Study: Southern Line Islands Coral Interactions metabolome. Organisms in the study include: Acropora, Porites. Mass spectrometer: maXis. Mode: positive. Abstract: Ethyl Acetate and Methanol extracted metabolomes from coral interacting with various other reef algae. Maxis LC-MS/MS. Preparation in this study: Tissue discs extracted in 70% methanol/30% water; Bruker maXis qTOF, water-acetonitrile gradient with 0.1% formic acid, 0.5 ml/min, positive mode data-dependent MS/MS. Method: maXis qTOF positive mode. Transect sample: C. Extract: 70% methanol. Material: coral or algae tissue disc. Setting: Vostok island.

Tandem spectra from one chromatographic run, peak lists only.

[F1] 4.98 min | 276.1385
strong (>30%): 54.0532 127.0301 134.9434 136.0545 143.0201 149.0276 159.1156 172.0935 180.9299 182.9406 186.1228 192.9314 194.1039 197.0139 198.9326 202.9666 208.8728 212.9221 215.8918 216.8960 216.9458 218.0877 227.0214 227.1744 230.1509 234.9534 237.8718 255.2165
medium (5-30%): 140.1852 152.9479 166.0664 166.0869 171.0013 174.9828 194.9103 266.1156

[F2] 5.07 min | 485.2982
strong (>30%): 106.0059 177.1138 199.1426 209.1288 227.1695 246.1414 256.1457 258.2491 275.8622 295.1905 302.8445 319.2334 333.8545 337.3218 342.1348 349.2508 363.7366 368.8791 369.1314 384.8977 390.2697 393.1018 393.9151 410.8344 412.2852 413.2781 413.3145 414.2903 419.7935 422.1416 428.8641 431.2952 434.8802 441.5338 443.1245 476.7843

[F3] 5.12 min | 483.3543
strong (>30%): 125.0659 133.1106 177.1032 184.1378 187.0607 199.1483 201.1672 201.8622 209.1311 222.0528 228.1864 237.1693 239.0919 241.1902 250.1387 266.1707 268.1812 280.0231 281.9348 293.2480 312.1523 319.2337 319.3492 321.9438 337.2492 338.2546 366.0177 375.2017 381.1894 393.8756 394.1166 412.2787 415.3036 430.2916 449.7646 481.2713

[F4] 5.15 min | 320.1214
strong (>30%): 93.0681 95.1126 105.0714 106.8724 107.0802 136.9426 143.0818 147.1215 149.0955 155.0892 173.1367 185.1410 191.0395 200.1493 202.0799 205.0929 210.8996 220.1202 222.1357 259.9245 266.0374 267.1097 270.9225 274.8448 276.1398 281.2399 296.1486 298.1041 300.2453 301.2394

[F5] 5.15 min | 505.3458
strong (>30%): 109.1020 130.0651 139.0681 161.0218 173.1107 236.1560 237.0407 256.9173 270.1405 271.0867 277.0736 279.1048 289.1522 309.8921 318.8445 341.2594 364.3558 376.7031 379.8386 381.8661 382.8429 391.3322 412.2028 412.2513 421.5042 422.2482 424.8286 426.8247 428.8089 428.8625 430.1494 438.2114 486.2398 486.8852 497.0340 499.2995

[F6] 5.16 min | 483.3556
strong (>30%): 186.1310 213.1633 319.2409 337.2552 338.2548 412.2843 413.2876 480.7257
medium (5-30%): 115.0753 140.1428 145.1152 159.1232 161.1304 163.1147 199.1652 201.1560 223.1423 224.1278 227.1378 227.1804 231.1726 237.1664 238.1482 255.1911 292.1960 309.2302 329.2666 335.3291 338.3024 340.1646 430.3145 440.8234 441.8269 444.8148 469.2355 481.2102

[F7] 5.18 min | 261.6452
strong (>30%): 113.0645 133.9733 134.1069 134.9426 137.1293 144.0002 154.9830 157.1025 163.0818 164.9680 177.0002 177.1088 179.0769 190.1029 196.0793 196.9219 203.0717 203.1086 205.0962 208.9046 213.1315 214.1875 218.9382 225.0766 230.1300 237.0470 253.1289
medium (5-30%): 131.0841 138.9884 155.9881 177.9547 198.9801 200.9107 215.9534 228.1416

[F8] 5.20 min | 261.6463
strong (>30%): 107.0871 109.1054 169.0858 183.0051 197.1114 199.8735 215.0414 227.1792 244.1319 253.1386
medium (5-30%): 133.0945 154.9901 196.1403 204.1250 222.1370 223.1247 231.1482 239.1780 239.8464

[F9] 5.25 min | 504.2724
strong (>30%): 121.0982 122.1078 171.0325 235.1630 237.0009 243.1654 276.1964 281.2002 291.1490 293.2175 317.1800 321.1160 325.8662 331.1799 332.1586 335.6791 352.8346 365.7856 368.8946 378.8578 393.8877 394.3065 419.2353 422.4895 430.3393 437.6783 441.4965 446.8151 460.7294 464.1105 466.2740 468.2401 486.2618 488.2651 501.2047 502.2881

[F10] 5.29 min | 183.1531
strong (>30%): 98.9685 101.9503 106.9610 108.0506 114.9536 115.9673 116.9310 116.9747 124.9747 130.9519 133.9791 136.9498 169.0730 171.0820 176.8915
medium (5-30%): 138.9625 142.0768 144.0646 159.8471

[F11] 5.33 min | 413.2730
strong (>30%): 119.0836 167.1067 183.0715 187.0743 201.0827 209.9903 219.0913 237.0958 238.0990 247.1792 249.8020 260.1172 267.1425 285.2698 297.8913 309.3841 314.1247 347.3713 348.0171 353.8670 355.8766 358.3665 366.3377
medium (5-30%): 137.1315 155.0819 172.1170 184.0703 202.0885 265.0956 268.1030 271.1587 295.0811 300.9668 319.9008 331.2051 339.0422

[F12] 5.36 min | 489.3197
strong (>30%): 123.9333 162.9392 163.9850 183.0713 183.1155 201.0779 260.9684 274.1722 323.0659 342.1052 345.1860 346.0925 348.8491 360.9783 363.2046 365.1841 379.8886 383.0685 392.8255 431.2766 461.0237 484.8009
medium (5-30%): 187.1287 219.0816 220.0937 245.1119 282.0215 287.0979 293.0605 328.0684 365.8957 398.8364 399.2459 411.1323 471.2160 487.2537
